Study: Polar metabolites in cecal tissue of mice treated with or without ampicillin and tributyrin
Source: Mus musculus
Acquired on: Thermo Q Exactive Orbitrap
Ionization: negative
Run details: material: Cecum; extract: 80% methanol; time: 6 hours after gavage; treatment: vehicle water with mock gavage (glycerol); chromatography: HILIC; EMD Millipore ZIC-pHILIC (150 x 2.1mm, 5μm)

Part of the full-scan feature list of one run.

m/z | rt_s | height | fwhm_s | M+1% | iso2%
79.030 | 270 | 9.7e4 | 13 | - | -
158.047 | 270 | 9.6e4 | 7 | - | -
123.068 | 270 | 9.5e4 | 6 | - | -
184.063 | 270 | 9.5e4 | 9 | - | -
84.020 | 270 | 9.2e4 | 15 | - | -
119.061 | 270 | 9.1e4 | 11 | - | -
120.020 | 270 | 9.0e4 | 13 | - | -
212.094 | 270 | 8.1e4 | 7 | - | -
89.015 | 270 | 7.8e4 | 9 | - | -
166.062 | 270 | 7.5e4 | 7 | - | -
191.057 | 270 | 7.4e4 | 11 | - | -
160.052 | 270 | 7.3e4 | 7 | - | -
117.021 | 270 | 7.2e4 | 11 | - | -
190.073 | 270 | 7.0e4 | 15 | - | -
123.020 | 270 | 7.0e4 | 91 | - | -
202.073 | 270 | 7.0e4 | 7 | - | -
188.094 | 270 | 7.0e4 | 11 | - | -
150.031 | 270 | 6.7e4 | 26 | - | -
93.046 | 270 | 6.4e4 | 11 | - | -
137.047 | 270 | 6.3e4 | 7 | - | -
146.047 | 270 | 6.3e4 | 6 | - | -
187.073 | 270 | 6.3e4 | 6 | - | -
158.072 | 270 | 6.2e4 | 11 | - | -
196.063 | 270 | 5.8e4 | 7 | - | -
191.094 | 270 | 5.8e4 | 6 | - | -
108.033 | 270 | 5.6e4 | 7 | - | -
127.051 | 270 | 5.6e4 | 83 | - | -
211.074 | 270 | 5.4e4 | 9 | - | -
147.031 | 270 | 5.4e4 | 7 | - | -
151.062 | 270 | 5.3e4 | 9 | - | -
199.074 | 270 | 5.3e4 | 6 | - | -
188.058 | 270 | 5.1e4 | 11 | - | -
77.015 | 270 | 5.0e4 | 9 | - | -
119.025 | 270 | 4.9e4 | 24 | - | -
142.041 | 270 | 4.9e4 | 7 | - | -
156.057 | 270 | 4.8e4 | 11 | - | -
164.083 | 270 | 4.6e4 | 11 | - | -
210.078 | 270 | 4.4e4 | 11 | - | -
170.047 | 270 | 4.3e4 | 6 | - | -
205.073 | 270 | 4.2e4 | 9 | - | -
58.030 | 270 | 4.2e4 | 13 | - | -
162.031 | 270 | 4.1e4 | 9 | - | -
64.019 | 270 | 4.1e4 | 7 | - | -
216.089 | 270 | 4.1e4 | 13 | - | -
111.056 | 270 | 3.9e4 | 11 | - | -
84.022 | 270 | 3.9e4 | 17 | - | -
166.888 | 270 | 3.7e4 | 9 | - | -
227.105 | 270 | 3.7e4 | 6 | - | -
178.062 | 270 | 3.6e4 | 9 | - | -
201.089 | 270 | 3.5e4 | 9 | - | -
165.041 | 270 | 3.5e4 | 15 | - | -
204.089 | 270 | 3.4e4 | 7 | - | -
115.051 | 270 | 3.4e4 | 18 | - | -
203.057 | 270 | 3.2e4 | 7 | - | -
60.962 | 270 | 3.0e4 | 22 | - | -
237.089 | 270 | 2.8e4 | 9 | - | -
821.519 | 270 | 5.3e4 | 33 | - | -
215.092 | 272 | 1.2e5 | 22 | - | -
61.008 | 272 | 1.2e5 | 9 | - | -
274.112 | 272 | 2.7e4 | 9 | - | -
808.511 | 272 | 1.9e5 | 44 | - | -
486.294 | 272 | 7.2e4 | 46 | - | -
230.997 | 274 | 1.0e5 | 13 | - | -
182.029 | 274 | 4.2e4 | 9 | - | -
119.036 | 274 | 3.3e4 | 7 | - | -
122.036 | 275 | 2.0e5 | 7 | - | -
140.047 | 275 | 5.7e4 | 26 | - | -
85.004 | 275 | 4.7e4 | 20 | - | -
127.113 | 275 | 3.2e4 | 13 | - | -
255.033 | 275 | 2.7e4 | 7 | - | -
807.503 | 276 | 2.1e5 | 35 | - | -
809.515 | 276 | 8.3e4 | 42 | - | -
576.048 | 276 | 3.2e4 | 9 | - | -
61.008 | 277 | 1.1e5 | 6 | - | -
61.054 | 277 | 3.0e4 | 7 | - | -
765.571 | 278 | 4.2e4 | 78 | - | -
473.125 | 278 | 3.4e4 | 17 | - | -
759.501 | 278 | 3.3e4 | 15 | - | -
592.866 | 278 | 2.8e4 | 13 | - | -
145.087 | 279 | 2.2e5 | 11 | 8 | -
209.990 | 279 | 7.9e4 | 9 | - | -
137.941 | 279 | 7.6e4 | 24 | - | -
95.986 | 279 | 5.6e4 | 31 | - | -
248.096 | 279 | 4.5e4 | 13 | - | -
155.071 | 279 | 3.7e4 | 22 | - | -
80.965 | 279 | 3.3e4 | 11 | - | -
208.073 | 279 | 3.2e4 | 24 | - | -
124.007 | 279 | 2.8e4 | 15 | - | -
593.370 | 279 | 3.9e4 | 22 | 64 | -
79.957 | 281 | 1.7e5 | 16 | - | -
60.977 | 281 | 1.3e5 | 26 | - | -
115.004 | 281 | 4.4e4 | 26 | - | -
258.117 | 281 | 4.4e4 | 17 | - | -
338.197 | 281 | 4.4e4 | 29 | - | -
141.067 | 281 | 3.6e4 | 48 | - | -
603.027 | 281 | 8.5e4 | 13 | 26 | 97
822.577 | 281 | 6.5e4 | 117 | - | -
607.021 | 281 | 4.0e4 | 11 | - | -
238.108 | 283 | 4.0e4 | 27 | - | -
871.594 | 283 | 5.4e4 | 27 | - | -
849.606 | 283 | 4.5e4 | 113 | - | -
528.274 | 283 | 3.6e4 | 17 | 35 | -
280.122 | 285 | 1.5e5 | 11 | - | -
159.103 | 285 | 1.2e5 | 11 | - | -
61.008 | 285 | 1.2e5 | 16 | - | -
60.978 | 285 | 1.1e5 | 6 | - | -
349.238 | 285 | 6.8e4 | 11 | - | -
383.044 | 285 | 4.7e4 | 13 | - | -
149.010 | 285 | 3.5e4 | 7 | - | -
128.072 | 285 | 3.1e4 | 18 | - | -
184.063 | 285 | 2.7e4 | 7 | - | -
730.376 | 285 | 2.3e5 | 7 | 42 | -
488.142 | 285 | 4.9e4 | 7 | - | -
135.945 | 287 | 1.8e5 | 48 | - | -
122.036 | 287 | 1.8e5 | 15 | - | -
97.004 | 287 | 1.2e5 | 11 | - | -
149.969 | 287 | 1.1e5 | 9 | - | -
204.124 | 287 | 8.4e4 | 13 | - | -
257.139 | 287 | 8.0e4 | 11 | - | -
122.000 | 287 | 4.5e4 | 82 | - | -
100.999 | 287 | 3.9e4 | 17 | - | -
155.035 | 287 | 3.9e4 | 11 | - | -
112.999 | 287 | 3.8e4 | 22 | - | -
253.051 | 287 | 3.2e4 | 7 | - | -
225.089 | 287 | 2.9e4 | 11 | - | -
135.020 | 287 | 2.8e4 | 22 | - | -
463.283 | 287 | 1.3e5 | 11 | - | -
438.271 | 287 | 1.1e5 | 9 | - | -
612.331 | 287 | 6.7e4 | 11 | - | -
592.363 | 287 | 6.3e4 | 18 | - | -
659.348 | 287 | 5.7e4 | 9 | - | -
628.325 | 287 | 5.6e4 | 11 | - | -
728.361 | 287 | 4.6e4 | 7 | - | -
629.333 | 287 | 4.2e4 | 13 | 48 | -
594.378 | 287 | 3.8e4 | 16 | - | -
537.210 | 287 | 3.7e4 | 5 | - | -
315.127 | 288 | 2.4e5 | 7 | 27 | -
329.190 | 288 | 2.0e5 | 11 | 20 | -
333.198 | 288 | 1.5e5 | 9 | - | -
329.176 | 288 | 8.7e4 | 11 | - | -
232.065 | 288 | 8.6e4 | 9 | - | -
277.129 | 288 | 7.4e4 | 11 | - | -
127.001 | 288 | 7.2e4 | 7 | - | -
322.116 | 288 | 5.2e4 | 11 | - | -
253.217 | 288 | 2.7e4 | 18 | - | -
702.345 | 289 | 2.9e5 | 7 | 46 | -
588.331 | 289 | 2.4e5 | 11 | 35 | -
551.304 | 289 | 2.0e5 | 11 | 47 | -
482.120 | 289 | 1.8e5 | 16 | - | -
508.340 | 289 | 1.6e5 | 11 | - | -
531.299 | 289 | 1.4e5 | 11 | 51 | -
496.273 | 289 | 1.4e5 | 11 | 39 | -
604.326 | 289 | 1.4e5 | 11 | 36 | -
451.090 | 289 | 1.3e5 | 31 | - | -
570.341 | 289 | 1.3e5 | 9 | 33 | -
522.356 | 289 | 1.2e5 | 11 | 34 | -
484.274 | 289 | 8.4e4 | 7 | - | -
441.301 | 289 | 6.5e4 | 24 | - | -
606.342 | 289 | 6.4e4 | 7 | - | -
492.310 | 289 | 6.1e4 | 11 | - | -
524.335 | 289 | 6.0e4 | 11 | - | -
590.347 | 289 | 5.9e4 | 11 | - | -
453.232 | 289 | 4.8e4 | 9 | - | -
459.252 | 289 | 4.0e4 | 9 | - | -
518.362 | 289 | 3.8e4 | 13 | - | -
461.267 | 289 | 3.7e4 | 7 | - | -
546.393 | 289 | 3.6e4 | 18 | - | -
857.609 | 289 | 3.0e4 | 24 | - | -
520.340 | 289 | 2.7e4 | 7 | - | -
201.077 | 290 | 2.7e5 | 9 | - | -
173.045 | 290 | 2.6e5 | 7 | - | -
164.900 | 290 | 2.6e5 | 7 | - | -
389.270 | 290 | 2.2e5 | 18 | 28 | -
315.109 | 290 | 2.1e5 | 7 | 30 | -
308.119 | 290 | 1.9e5 | 11 | 36 | -
157.087 | 290 | 1.8e5 | 9 | - | -
184.991 | 290 | 1.8e5 | 7 | - | -
329.233 | 290 | 1.7e5 | 7 | - | -
96.009 | 290 | 1.5e5 | 132 | - | -
211.061 | 290 | 1.3e5 | 7 | - | -
175.098 | 290 | 1.1e5 | 7 | - | -
125.024 | 290 | 1.1e5 | 9 | - | -
259.118 | 290 | 1.0e5 | 7 | - | -
331.249 | 290 | 8.9e4 | 7 | - | -
409.236 | 290 | 8.4e4 | 9 | - | -
199.098 | 290 | 8.2e4 | 7 | - | -
203.093 | 290 | 7.7e4 | 7 | - | -
139.076 | 290 | 7.3e4 | 9 | - | -
152.072 | 290 | 7.0e4 | 11 | - | -
289.129 | 290 | 5.9e4 | 9 | - | -
435.275 | 290 | 5.4e4 | 13 | - | -
197.082 | 290 | 5.4e4 | 5 | - | -
167.071 | 290 | 5.2e4 | 5 | - | -
229.072 | 290 | 4.8e4 | 7 | - | -
217.072 | 290 | 4.6e4 | 11 | - | -
327.218 | 290 | 4.0e4 | 9 | - | -
203.057 | 290 | 2.9e4 | 9 | - | -
494.325 | 290 | 2.5e5 | 11 | 38 | -
538.315 | 290 | 2.5e5 | 9 | 20 | -
535.274 | 290 | 2.3e5 | 9 | 25 | -
